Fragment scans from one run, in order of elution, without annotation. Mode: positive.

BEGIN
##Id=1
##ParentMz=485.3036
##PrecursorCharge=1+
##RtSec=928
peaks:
295.2468(233)
353.2536(231)
359.2741(187)
425.0714(999)
427.1866(324)
441.1045(280)
466.3196(192)
467.2243(905)
468.3756(518)
477.1708(274)
END

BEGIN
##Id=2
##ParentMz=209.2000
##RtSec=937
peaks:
100.1351(123)
139.1823(171)
149.0251(438)
152.1942(189)
153.1892(56)
163.1886(68)
167.1701(361)
173.2036(53)
191.0943(999)
192.1592(92)
END

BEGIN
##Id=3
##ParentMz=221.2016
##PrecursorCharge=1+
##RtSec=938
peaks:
109.0948(93)
125.1312(92)
150.0770(132)
161.1308(254)
162.0457(91)
163.1483(286)
175.2050(335)
193.1213(325)
203.1197(999)
204.1141(574)
END

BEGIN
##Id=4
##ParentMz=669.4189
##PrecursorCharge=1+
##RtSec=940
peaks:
441.1705(115)
539.3472(186)
541.1312(113)
553.3341(100)
611.3369(999)
613.4458(153)
624.9103(113)
633.2285(106)
651.4338(214)
652.4822(114)
END

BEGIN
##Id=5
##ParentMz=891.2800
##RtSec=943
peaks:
759.0129(286)
791.0289(266)
806.2015(769)
831.2327(999)
833.1678(526)
846.9197(414)
848.0478(287)
855.0010(279)
872.8790(322)
873.8737(452)
END

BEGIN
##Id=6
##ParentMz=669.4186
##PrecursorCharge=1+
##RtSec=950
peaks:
453.3979(253)
539.3664(574)
581.4484(268)
585.1376(234)
609.2648(927)
611.2366(818)
613.3471(288)
625.2211(252)
651.3881(999)
652.5461(354)
END

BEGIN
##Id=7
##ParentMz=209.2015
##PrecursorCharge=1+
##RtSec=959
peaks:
139.1233(294)
149.1475(510)
151.0152(127)
153.1514(140)
163.1807(135)
165.0774(78)
167.1528(402)
182.2251(474)
191.1006(999)
192.1899(137)
END

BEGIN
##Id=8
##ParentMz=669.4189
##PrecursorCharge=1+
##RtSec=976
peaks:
359.2653(38)
539.4594(45)
609.5353(92)
611.3791(999)
612.5830(49)
633.1249(54)
651.4554(37)
660.9611(46)
END

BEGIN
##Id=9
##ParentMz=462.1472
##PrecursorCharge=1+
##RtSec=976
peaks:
149.0451(180)
225.0432(94)
226.0456(55)
341.0179(362)
342.0190(999)
359.0298(241)
360.0296(636)
373.7060(64)
387.0961(69)
430.0898(253)
END

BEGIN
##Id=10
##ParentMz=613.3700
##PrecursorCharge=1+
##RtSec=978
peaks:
444.1824(75)
445.1845(92)
499.2407(51)
500.2445(479)
501.2479(999)
556.3077(58)
557.3100(280)
END

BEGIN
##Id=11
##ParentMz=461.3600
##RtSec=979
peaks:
85.0955(463)
99.1235(458)
141.1108(960)
149.0590(118)
155.0920(654)
289.0838(999)
303.1347(957)
307.1429(393)
321.2476(268)
443.3268(32)
END

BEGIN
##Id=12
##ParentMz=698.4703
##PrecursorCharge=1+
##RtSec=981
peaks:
355.0898(39)
367.1058(90)
371.1207(92)
611.2958(999)
681.3887(37)
698.4794(127)
END

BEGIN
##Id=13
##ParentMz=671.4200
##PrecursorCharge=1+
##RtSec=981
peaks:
431.2936(80)
487.3366(43)
541.3679(70)
559.4379(223)
611.3008(198)
612.4158(999)
613.4661(291)
615.4421(100)
624.2589(50)
653.4446(103)
END

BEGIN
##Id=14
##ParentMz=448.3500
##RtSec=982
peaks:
85.1121(309)
99.1134(189)
141.1124(824)
142.1259(396)
289.1258(677)
290.1418(999)
307.1550(162)
308.1606(231)
431.4657(142)
432.0916(704)
END

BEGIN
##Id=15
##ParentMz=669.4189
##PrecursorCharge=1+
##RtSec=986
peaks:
404.3554(97)
428.2692(126)
429.2831(91)
479.4379(123)
501.0821(95)
539.2765(161)
611.3025(999)
613.2850(102)
641.9625(144)
651.9018(193)
END

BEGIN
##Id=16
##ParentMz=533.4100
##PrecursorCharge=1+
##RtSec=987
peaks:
273.1620(197)
274.1763(260)
275.1489(367)
292.1774(176)
293.1414(326)
345.1981(296)
346.2322(674)
347.1570(999)
514.4217(318)
515.3724(866)
END

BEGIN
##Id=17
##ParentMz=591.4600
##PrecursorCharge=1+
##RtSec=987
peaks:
133.1243(70)
404.3079(59)
421.2799(59)
461.2944(97)
531.5958(232)
532.4177(455)
533.4711(999)
561.0392(63)
573.3481(482)
574.5129(400)
END

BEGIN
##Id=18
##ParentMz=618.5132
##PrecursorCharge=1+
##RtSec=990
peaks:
450.1730(48)
524.9084(40)
530.3319(41)
531.3195(999)
537.0263(111)
558.4612(53)
560.2328(61)
583.1962(45)
600.2601(151)
601.2436(57)
END

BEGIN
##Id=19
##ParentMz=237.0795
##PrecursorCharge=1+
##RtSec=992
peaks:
104.0897(430)
105.1084(79)
138.1684(81)
177.1107(147)
179.1740(198)
181.1237(79)
201.2114(78)
209.2480(77)
219.1021(999)
220.1604(137)
END

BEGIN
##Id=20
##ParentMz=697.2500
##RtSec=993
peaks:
401.1995(999)
509.1951(207)
567.3245(283)
599.5663(270)
608.6218(231)
637.5753(536)
639.3235(393)
678.4683(214)
679.3888(857)
680.4725(324)
END

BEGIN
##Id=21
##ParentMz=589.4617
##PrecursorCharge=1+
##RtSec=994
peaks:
529.1422(43)
530.7408(86)
531.4153(999)
532.2542(55)
570.4980(38)
571.6563(44)
END

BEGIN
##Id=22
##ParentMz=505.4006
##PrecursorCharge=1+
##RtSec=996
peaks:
347.2408(102)
417.4065(106)
431.1805(186)
445.1153(188)
446.0917(153)
447.1044(341)
469.2958(94)
487.2993(489)
488.3585(671)
497.0786(999)
END

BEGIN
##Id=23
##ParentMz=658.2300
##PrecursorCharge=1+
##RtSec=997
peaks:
163.0610(70)
237.0800(999)
238.0807(296)
239.0765(421)
311.0988(50)
313.0969(43)
END

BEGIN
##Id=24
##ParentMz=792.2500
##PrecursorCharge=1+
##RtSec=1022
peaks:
429.0379(101)
431.0886(121)
447.1473(74)
503.0922(114)
504.1365(102)
505.1014(282)
521.1534(82)
741.5659(69)
743.0646(999)
757.1920(237)
END

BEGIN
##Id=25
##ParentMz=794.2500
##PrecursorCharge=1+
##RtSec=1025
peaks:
373.1281(66)
431.0801(95)
447.0746(83)
448.1470(47)
505.1723(105)
506.0760(90)
507.1305(163)
744.9767(999)
759.1744(240)
776.2761(57)
END

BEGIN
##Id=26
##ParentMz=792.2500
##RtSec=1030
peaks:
371.1135(103)
430.1329(90)
431.1492(103)
447.2260(102)
503.0784(140)
504.1259(142)
505.2059(274)
741.6955(106)
743.1631(999)
757.2620(149)
END

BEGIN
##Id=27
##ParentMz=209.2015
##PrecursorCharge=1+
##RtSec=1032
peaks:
138.1529(39)
149.1650(478)
151.1962(110)
152.1313(251)
153.1334(98)
163.2021(95)
167.0763(385)
182.2065(535)
191.1053(999)
192.1709(146)
END

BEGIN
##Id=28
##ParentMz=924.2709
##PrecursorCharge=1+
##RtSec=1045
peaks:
149.0457(81)
223.0637(159)
266.9998(132)
281.0525(247)
285.0103(363)
299.0621(162)
341.0186(448)
355.0704(999)
359.0292(325)
429.0879(97)
END

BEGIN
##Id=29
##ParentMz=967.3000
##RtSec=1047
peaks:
740.6265(827)
741.6772(483)
816.6483(395)
824.5883(515)
825.6321(373)
882.6720(999)
907.3905(497)
909.6779(375)
948.4354(291)
949.6661(492)
END

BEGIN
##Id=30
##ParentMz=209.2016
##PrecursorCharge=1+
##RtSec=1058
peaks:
113.0644(36)
121.1532(37)
149.0866(539)
151.0629(79)
152.1841(258)
153.1649(132)
167.1145(484)
177.1001(36)
191.0939(999)
192.2372(160)
END

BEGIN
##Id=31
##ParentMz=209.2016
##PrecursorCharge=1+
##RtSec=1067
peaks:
124.1193(108)
139.1118(244)
149.1238(570)
151.0887(127)
152.1791(213)
153.1735(116)
167.1668(435)
182.1971(497)
191.0733(999)
192.2344(168)
END

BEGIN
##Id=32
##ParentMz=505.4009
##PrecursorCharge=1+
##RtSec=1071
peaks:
357.1354(77)
421.0132(116)
445.1430(151)
447.2516(117)
449.3473(115)
487.4066(366)
488.3287(335)
496.8958(504)
497.5120(214)
505.3952(999)
END

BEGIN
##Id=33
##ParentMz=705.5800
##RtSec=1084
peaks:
184.0738(999)
185.0774(261)
186.0780(112)
END

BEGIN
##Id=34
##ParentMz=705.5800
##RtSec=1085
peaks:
184.0569(999)
185.0616(278)
186.0522(99)
686.5847(49)
687.6007(123)
END

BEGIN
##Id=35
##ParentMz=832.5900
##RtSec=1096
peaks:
184.0165(999)
END

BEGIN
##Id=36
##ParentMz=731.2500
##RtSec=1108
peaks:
184.0738(999)
185.0773(133)
237.0800(621)
238.0806(233)
311.0988(36)
END

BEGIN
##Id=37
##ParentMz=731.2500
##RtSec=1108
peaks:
184.0947(151)
237.0986(81)
238.1085(39)
681.3283(124)
682.2518(999)
END

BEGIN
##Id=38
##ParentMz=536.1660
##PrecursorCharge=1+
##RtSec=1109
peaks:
147.0663(144)
149.0454(446)
221.0852(147)
281.0522(999)
299.0627(611)
326.9670(124)
341.0190(158)
344.9776(155)
359.0299(100)
415.0383(500)
END

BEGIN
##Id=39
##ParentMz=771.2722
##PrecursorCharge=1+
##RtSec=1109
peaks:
109.9374(46)
162.9561(999)
184.0737(867)
256.0024(41)
549.4905(98)
550.4991(77)
585.5521(42)
711.4364(330)
712.4411(241)
741.3114(49)
END

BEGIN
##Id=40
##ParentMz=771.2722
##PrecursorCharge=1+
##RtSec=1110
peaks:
183.9941(31)
711.5278(999)
712.5014(599)
END

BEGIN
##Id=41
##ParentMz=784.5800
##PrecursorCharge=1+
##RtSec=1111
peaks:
184.0489(999)
185.0447(243)
186.0304(101)
END

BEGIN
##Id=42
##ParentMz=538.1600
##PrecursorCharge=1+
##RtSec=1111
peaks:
147.0661(224)
149.0452(707)
281.0520(858)
282.0524(392)
283.0493(999)
299.0623(522)
300.0630(235)
301.0599(611)
343.0163(221)
417.0358(789)
END

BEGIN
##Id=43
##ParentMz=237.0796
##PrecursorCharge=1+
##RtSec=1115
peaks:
104.0600(285)
105.1076(70)
152.1633(114)
172.2121(89)
177.1960(120)
179.1164(147)
193.2057(54)
201.1743(121)
219.1776(999)
220.1707(118)
END

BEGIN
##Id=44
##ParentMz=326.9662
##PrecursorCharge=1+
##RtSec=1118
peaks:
123.1174(312)
133.1274(568)
139.0311(297)
239.2428(288)
251.0582(573)
253.2017(257)
267.0718(671)
291.2085(236)
308.3198(278)
309.2341(999)
END

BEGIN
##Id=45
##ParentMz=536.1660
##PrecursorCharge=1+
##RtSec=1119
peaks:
147.0660(146)
149.0453(438)
221.0850(130)
223.0642(103)
281.0520(999)
299.0624(600)
326.9668(124)
341.0187(165)
344.9773(165)
415.0379(461)
END

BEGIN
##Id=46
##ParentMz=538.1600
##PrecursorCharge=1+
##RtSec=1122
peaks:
281.0551(73)
282.0126(31)
282.9868(96)
505.0452(305)
521.0524(999)
END

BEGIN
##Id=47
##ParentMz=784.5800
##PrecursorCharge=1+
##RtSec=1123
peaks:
184.0492(999)
185.0448(145)
186.1018(50)
724.4828(38)
725.5251(123)
END

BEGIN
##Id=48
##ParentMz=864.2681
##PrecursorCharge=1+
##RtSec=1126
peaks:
149.0451(164)
223.0645(104)
237.0800(542)
267.0017(160)
281.0516(333)
285.0110(317)
299.0598(235)
341.0187(315)
355.0710(999)
359.0300(183)
END

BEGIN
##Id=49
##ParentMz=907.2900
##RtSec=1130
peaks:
504.4802(273)
602.3135(297)
624.3589(427)
799.1399(256)
806.5591(250)
833.1624(482)
846.5837(999)
851.5402(600)
889.1570(520)
889.8021(481)
END

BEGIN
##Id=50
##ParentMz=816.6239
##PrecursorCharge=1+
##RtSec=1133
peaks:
478.3729(142)
502.3729(483)
631.6486(333)
756.7977(137)
757.6059(260)
758.6105(316)
780.7167(95)
781.7179(134)
798.5416(202)
799.7122(999)
END

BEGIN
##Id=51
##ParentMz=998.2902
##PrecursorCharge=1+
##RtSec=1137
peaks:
149.0451(195)
223.0639(140)
225.0435(123)
266.9996(226)
281.0517(424)
285.0105(387)
299.0631(258)
341.0188(562)
355.0708(999)
359.0296(372)
END

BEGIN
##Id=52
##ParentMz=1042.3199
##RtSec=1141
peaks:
784.6577(356)
806.6353(440)
841.4543(366)
892.5861(683)
941.5654(342)
956.5119(832)
984.4012(349)
1009.8637(999)
1024.8303(336)
1025.8123(349)
END

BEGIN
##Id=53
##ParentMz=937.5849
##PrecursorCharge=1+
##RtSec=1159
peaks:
313.1217(38)
369.1848(95)
391.2253(47)
557.2090(80)
579.3817(999)
580.3889(49)
613.2706(441)
669.3335(473)
823.4615(58)
879.5366(92)
END

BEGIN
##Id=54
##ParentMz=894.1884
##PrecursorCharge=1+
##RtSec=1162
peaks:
771.1851(59)
787.1033(267)
808.6385(365)
809.7294(89)
837.4882(264)
838.4971(206)
845.1977(89)
859.1998(170)
875.8893(101)
877.1208(999)
END

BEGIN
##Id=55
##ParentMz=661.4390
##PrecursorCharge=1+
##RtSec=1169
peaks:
493.2520(240)
549.3149(825)
605.3778(999)
661.4400(481)
END

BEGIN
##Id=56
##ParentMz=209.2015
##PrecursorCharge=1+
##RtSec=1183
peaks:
100.1184(207)
125.0953(45)
135.1245(31)
149.0139(500)
151.1365(57)
167.1190(425)
182.1941(477)
191.1171(999)
END

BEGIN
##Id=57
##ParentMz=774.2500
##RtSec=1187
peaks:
164.0092(123)
184.0739(999)
185.0780(91)
610.5283(92)
611.5309(97)
632.5116(104)
633.5126(193)
650.5289(108)
730.4855(374)
731.4910(565)
END

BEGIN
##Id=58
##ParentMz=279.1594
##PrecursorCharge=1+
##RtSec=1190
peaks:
149.0237(999)
279.1573(82)
END

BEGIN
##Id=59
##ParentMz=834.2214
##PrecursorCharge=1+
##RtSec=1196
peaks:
146.9823(800)
147.9859(40)
184.0740(113)
627.5366(35)
628.5402(320)
649.5176(143)
650.5219(999)
651.5286(60)
774.5141(175)
END

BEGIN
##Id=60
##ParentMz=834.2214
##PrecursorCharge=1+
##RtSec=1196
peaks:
184.0026(90)
650.5049(103)
651.5617(33)
773.6797(122)
774.5507(999)
775.4990(262)
END

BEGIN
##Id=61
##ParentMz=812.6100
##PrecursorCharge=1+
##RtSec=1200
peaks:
184.0621(999)
185.0169(282)
186.0218(95)
534.3470(39)
556.3915(31)
650.7269(498)
756.7382(42)
794.7728(34)
END

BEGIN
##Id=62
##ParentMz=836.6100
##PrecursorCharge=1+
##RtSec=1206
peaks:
183.9712(999)
184.9960(146)
186.0182(53)
478.3158(86)
479.3214(48)
579.2629(47)
580.3069(97)
END

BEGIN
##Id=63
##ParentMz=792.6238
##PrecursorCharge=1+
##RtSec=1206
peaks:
104.1070(239)
146.9829(50)
184.0737(999)
262.2538(147)
478.3311(144)
609.5217(32)
733.5183(78)
774.5873(71)
END

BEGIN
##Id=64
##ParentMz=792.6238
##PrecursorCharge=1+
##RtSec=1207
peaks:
184.0430(122)
478.2610(251)
612.6028(172)
630.6052(128)
651.5782(380)
733.5735(595)
734.5753(407)
762.7950(259)
774.5578(999)
775.6261(127)
END

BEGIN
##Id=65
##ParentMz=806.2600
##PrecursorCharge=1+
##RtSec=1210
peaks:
237.0800(999)
238.0803(261)
239.0766(267)
311.0985(51)
END

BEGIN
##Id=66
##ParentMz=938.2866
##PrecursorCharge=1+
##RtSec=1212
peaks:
223.0645(155)
225.0433(127)
237.0798(598)
266.9997(229)
281.0518(342)
285.0107(319)
299.0619(195)
341.0185(481)
355.0705(999)
359.0295(274)
END

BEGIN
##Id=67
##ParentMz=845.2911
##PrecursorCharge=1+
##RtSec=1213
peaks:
478.4507(476)
479.4290(285)
504.3513(999)
505.4616(398)
588.4918(185)
760.6700(541)
774.6829(462)
784.6313(576)
785.6274(485)
786.7094(142)
END

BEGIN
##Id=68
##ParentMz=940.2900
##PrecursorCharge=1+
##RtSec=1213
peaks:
355.0462(177)
356.0694(97)
357.0977(113)
429.0787(270)
430.0869(164)
431.0488(268)
447.1292(61)
782.6287(88)
891.0278(999)
905.2551(165)
END

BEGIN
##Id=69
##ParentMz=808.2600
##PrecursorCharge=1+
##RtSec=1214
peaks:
146.9817(53)
184.0743(38)
237.0800(999)
238.0805(469)
239.0766(676)
240.0774(108)
264.2693(89)
265.2724(33)
311.0968(41)
313.0965(51)
END

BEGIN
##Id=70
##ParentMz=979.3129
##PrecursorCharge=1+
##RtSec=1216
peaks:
719.7796(143)
782.5816(929)
783.7050(263)
920.6680(232)
923.5170(190)
935.6939(182)
944.2310(166)
960.8081(235)
961.6594(999)
962.8504(321)
END

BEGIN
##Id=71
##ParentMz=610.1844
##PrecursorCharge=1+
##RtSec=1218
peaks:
149.0452(139)
221.0849(316)
239.0957(82)
266.9997(121)
281.0520(207)
285.0105(205)
299.0623(123)
355.0707(999)
400.9855(155)
415.0378(101)
END

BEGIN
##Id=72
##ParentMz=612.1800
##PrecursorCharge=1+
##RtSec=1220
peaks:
221.0185(38)
281.1011(38)
283.1745(35)
355.0595(573)
356.0986(373)
357.0533(999)
357.6842(41)
373.1644(54)
579.0551(97)
595.2101(65)
END

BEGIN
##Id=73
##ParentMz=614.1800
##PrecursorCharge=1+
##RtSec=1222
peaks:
149.0455(248)
221.0850(296)
223.0814(312)
283.0490(224)
287.0075(325)
356.0713(264)
357.0684(999)
358.0691(438)
359.0663(613)
404.9807(189)
END

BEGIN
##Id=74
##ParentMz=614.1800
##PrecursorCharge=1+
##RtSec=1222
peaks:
223.1555(49)
283.1428(42)
355.0729(169)
356.0630(224)
357.0869(999)
358.1028(445)
359.0714(640)
373.1028(82)
581.1929(116)
597.2596(134)
END

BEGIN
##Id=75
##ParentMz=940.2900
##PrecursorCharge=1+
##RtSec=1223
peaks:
355.0860(172)
429.1744(308)
430.2102(158)
431.0899(216)
782.6607(752)
783.8337(122)
858.7381(254)
866.6790(147)
891.1597(999)
905.3650(156)
END

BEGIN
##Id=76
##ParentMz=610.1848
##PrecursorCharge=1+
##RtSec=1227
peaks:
149.0451(174)
221.0848(368)
239.0954(97)
266.9995(151)
281.0518(250)
285.0103(283)
299.0623(157)
355.0705(999)
400.9853(184)
415.0373(99)
END

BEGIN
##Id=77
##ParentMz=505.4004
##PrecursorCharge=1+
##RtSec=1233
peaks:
109.1015(248)
163.0159(396)
271.8250(236)
293.1765(234)
351.9944(262)
372.2845(276)
401.2864(268)
438.6913(263)
446.4585(232)
447.2881(999)
END

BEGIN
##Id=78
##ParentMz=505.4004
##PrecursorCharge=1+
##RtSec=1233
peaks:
332.2419(76)
364.1997(87)
429.1015(88)
445.1583(117)
447.2340(594)
449.3386(246)
474.6609(141)
487.3824(429)
488.2957(507)
497.1058(999)
END

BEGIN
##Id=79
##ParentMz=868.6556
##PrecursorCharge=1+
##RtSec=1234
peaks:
146.9822(999)
504.3440(259)
506.3577(217)
526.3300(646)
578.5240(233)
600.5059(680)
603.5374(220)
625.5142(471)
724.4971(458)
783.5745(322)
END

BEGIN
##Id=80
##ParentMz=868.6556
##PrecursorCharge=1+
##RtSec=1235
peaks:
504.3650(34)
506.4272(28)
526.3995(65)
783.6453(518)
808.6896(313)
809.6720(145)
810.6851(173)
819.0614(26)
832.7408(37)
868.6667(999)
END

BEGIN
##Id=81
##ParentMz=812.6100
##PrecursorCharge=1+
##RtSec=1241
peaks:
184.0139(999)
185.0187(107)
186.0520(41)
752.6129(38)
753.5740(102)
END

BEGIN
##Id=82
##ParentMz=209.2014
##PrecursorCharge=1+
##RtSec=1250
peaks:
124.1358(144)
139.1156(320)
149.0577(743)
152.1878(326)
153.1484(133)
166.1006(67)
167.0875(428)
182.1913(634)
191.1487(999)
192.2130(228)
END

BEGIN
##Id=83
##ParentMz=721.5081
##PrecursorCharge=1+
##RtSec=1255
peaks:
184.1544(592)
283.3000(575)
571.1018(302)
636.3959(425)
649.1827(368)
661.5159(612)
663.5165(912)
665.5204(364)
703.4608(999)
712.5173(332)
END

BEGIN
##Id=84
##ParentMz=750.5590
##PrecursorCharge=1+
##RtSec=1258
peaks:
184.0738(999)
185.0772(204)
186.0784(61)
551.3303(47)
END

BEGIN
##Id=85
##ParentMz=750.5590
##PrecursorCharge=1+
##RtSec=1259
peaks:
184.1008(999)
185.0623(210)
510.8563(40)
625.5869(77)
626.6180(128)
663.4529(416)
665.4218(68)
669.2531(93)
690.0837(54)
732.6616(94)
END

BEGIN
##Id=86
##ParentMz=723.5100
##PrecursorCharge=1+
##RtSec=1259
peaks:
309.2531(35)
599.5405(109)
607.2479(56)
608.4619(48)
663.4960(494)
664.5358(999)
704.6667(44)
705.5580(191)
706.5511(193)
END

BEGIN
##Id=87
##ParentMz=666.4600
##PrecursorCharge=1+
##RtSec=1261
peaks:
441.2111(125)
442.2123(93)
496.2708(333)
497.2738(999)
498.2769(941)
552.3361(102)
553.3367(560)
554.3393(878)
609.3971(86)
610.4037(341)
END

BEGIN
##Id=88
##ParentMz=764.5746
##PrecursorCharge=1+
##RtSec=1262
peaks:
102.1278(999)
184.0739(77)
END

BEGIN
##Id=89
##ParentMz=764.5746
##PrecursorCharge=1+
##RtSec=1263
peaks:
184.0331(470)
378.2790(273)
404.3740(132)
583.6270(293)
585.7817(148)
601.7060(187)
623.6542(137)
663.4899(999)
746.4768(436)
747.7106(277)
END

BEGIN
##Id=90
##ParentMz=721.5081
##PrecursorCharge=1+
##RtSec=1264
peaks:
469.3019(448)
500.8458(630)
564.4700(260)
577.3343(221)
596.0576(242)
618.4071(410)
645.3744(444)
661.5903(503)
663.4835(999)
704.4834(987)
END

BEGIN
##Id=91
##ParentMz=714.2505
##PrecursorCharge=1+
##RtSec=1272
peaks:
207.0498(57)
237.0485(999)
311.1150(157)
355.0540(76)
371.0634(154)
385.0875(65)
445.0867(81)
459.1571(58)
533.1307(36)
END

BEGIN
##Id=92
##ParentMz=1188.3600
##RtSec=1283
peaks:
663.6021(834)
853.8182(759)
922.6134(725)
1047.8833(780)
1103.7158(963)
1116.1257(506)
1128.7543(999)
1131.0920(708)
1151.9154(426)
1170.1185(573)
END

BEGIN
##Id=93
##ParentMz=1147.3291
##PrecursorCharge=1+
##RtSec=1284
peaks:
268.7508(118)
281.0986(124)
282.9310(144)
357.1816(212)
505.1478(103)
773.0250(87)
1074.6809(94)
1089.0782(77)
1091.0281(105)
1113.2509(999)
END

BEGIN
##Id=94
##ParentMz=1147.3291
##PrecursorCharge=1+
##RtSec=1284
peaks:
355.2470(107)
429.2214(329)
430.4563(193)
504.0421(95)
739.6536(87)
769.2554(85)
1088.0123(220)
1108.8993(107)
1111.6003(245)
1112.3011(999)
END

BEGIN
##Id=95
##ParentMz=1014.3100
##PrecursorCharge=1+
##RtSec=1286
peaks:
355.0552(187)
429.0765(224)
430.0605(138)
431.0670(171)
503.0699(180)
504.1355(150)
505.0979(209)
963.4569(92)
965.0712(999)
979.1726(173)
END

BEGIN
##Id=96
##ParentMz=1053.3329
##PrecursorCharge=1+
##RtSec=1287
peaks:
768.7120(346)
968.6649(751)
990.5361(188)
992.6625(391)
993.8073(274)
994.6223(394)
995.7289(313)
1009.7039(415)
1034.9058(330)
1035.7517(999)
END

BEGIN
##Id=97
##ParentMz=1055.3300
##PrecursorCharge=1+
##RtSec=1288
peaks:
430.2567(646)
623.5541(456)
771.3746(999)
855.6290(552)
893.4501(428)
913.6177(395)
940.8505(385)
955.2314(483)
973.7547(396)
995.4475(791)
END

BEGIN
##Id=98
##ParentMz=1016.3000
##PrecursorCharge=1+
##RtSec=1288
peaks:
237.0797(999)
238.0810(368)
239.0760(330)
281.0525(376)
285.0115(358)
299.0636(333)
341.0179(335)
343.0155(423)
355.0713(723)
357.0691(649)
END

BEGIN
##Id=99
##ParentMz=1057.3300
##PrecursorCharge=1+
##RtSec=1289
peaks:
873.7940(380)
885.3918(582)
915.6038(378)
972.6337(999)
994.4910(543)
997.2879(944)
999.1988(366)
1007.6472(377)
1020.9548(417)
1039.9197(568)
END

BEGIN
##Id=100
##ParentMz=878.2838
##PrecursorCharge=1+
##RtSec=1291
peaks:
237.0579(166)
607.1194(42)
828.5818(181)
829.2410(999)
END

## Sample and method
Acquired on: LTQ Velos ETD
Method: LC-MS/MS lipidomics, positive mode
Run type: pooled QC
Title: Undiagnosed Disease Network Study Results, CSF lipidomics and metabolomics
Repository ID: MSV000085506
